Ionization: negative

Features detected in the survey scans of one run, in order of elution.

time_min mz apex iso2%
5.13 178.062 9.1e0 -
5.15 189.015 9.6e0 -
5.15 445.114 9.1e0 -
5.15 935.272 5.1e0 -
5.16 372.042 1.6e1 -
5.16 208.035 7.1e0 -
5.16 173.869 6.1e0 -
5.17 115.917 1.4e1 -
5.17 101.939 5.1e0 -
5.18 452.085 2.9e1 -
5.18 535.305 2.7e1 -
5.18 537.321 1.7e1 -
5.18 467.162 1.5e1 -
5.18 102.951 1.5e1 -
5.18 145.932 6.7e0 -
5.18 173.862 6.1e0 -
5.19 434.042 1.9e1 -
5.19 341.104 1.3e1 -
5.19 549.001 1.1e1 -
5.19 178.977 1.1e1 -
5.19 100.927 8.0e0 -
5.19 733.057 7.1e0 -
5.20 533.158 4.5e1 -
5.20 371.098 1.7e1 -
5.20 673.218 1.1e1 -
5.21 532.080 7.1e0 -
5.22 537.302 1.8e1 -
5.22 793.276 7.1e0 -
5.24 979.320 2.0e1 -
5.24 183.014 1.9e1 -
5.24 731.055 1.6e1 -
5.25 121.027 3.0e1 -
5.25 979.342 2.3e1 -
5.25 492.099 1.3e1 -
5.27 1141.238 3.9e1 -
5.27 501.164 2.4e1 -
5.27 322.026 1.8e1 -
5.28 248.847 4.6e1 -
5.28 1412.249 3.7e1 -
5.28 677.937 3.1e1 -
5.28 847.237 3.1e1 -
5.28 463.622 2.3e1 -
5.28 115.919 2.2e1 -
5.28 1031.075 1.9e1 -
5.28 900.147 1.2e1 -
5.28 727.058 1.1e1 -
5.28 284.879 1.1e1 -
5.29 559.019 4.2e1 -
5.29 152.894 3.4e1 -
5.29 259.011 3.2e1 -
5.29 494.068 2.8e1 -
5.29 179.880 1.8e1 -
5.29 994.091 4.7e1 -
5.29 504.060 4.2e1 -
5.29 463.445 2.4e1 -
5.29 1447.183 2.0e1 -
5.29 516.013 1.6e1 -
5.29 344.897 1.4e1 -
5.29 1271.393 1.2e1 -
5.29 524.010 1.2e1 -
5.29 506.063 8.4e0 -
5.29 809.309 7.0e0 -
5.30 941.179 5.0e1 -
5.30 563.996 3.6e1 -
5.30 460.068 3.5e1 -
5.30 586.966 1.7e1 -
5.30 435.046 1.5e1 -
5.30 517.009 1.3e1 -
5.30 547.068 5.5e0 -
5.31 550.987 1.7e1 -
5.32 520.017 2.2e1 -
5.32 119.051 1.1e1 -
5.33 807.295 2.9e1 -
5.33 226.880 2.3e1 -
5.34 781.276 4.2e1 -
5.34 223.056 3.4e1 -
5.34 577.001 2.8e1 -
5.35 678.141 2.9e1 -
5.35 875.229 2.5e1 -
5.35 133.009 2.3e1 -
5.36 838.302 4.7e1 -
5.36 797.291 2.4e1 -
5.36 206.974 1.3e1 -
5.37 183.011 1.4e1 -
5.39 427.103 2.2e1 -
5.40 100.930 1.0e1 -
5.40 561.985 5.7e0 -
5.41 705.246 1.4e1 -
5.41 519.312 1.1e1 -
5.42 179.108 3.0e1 -
5.42 726.072 1.5e1 -
5.42 449.200 1.5e1 -
5.42 386.130 1.4e1 -
5.42 492.085 1.2e1 -
5.42 455.109 1.2e1 -
5.42 688.111 1.1e1 -
5.43 535.307 3.2e1 -
5.43 613.131 2.2e1 -
5.43 485.071 1.0e1 -
5.43 683.389 9.1e0 -
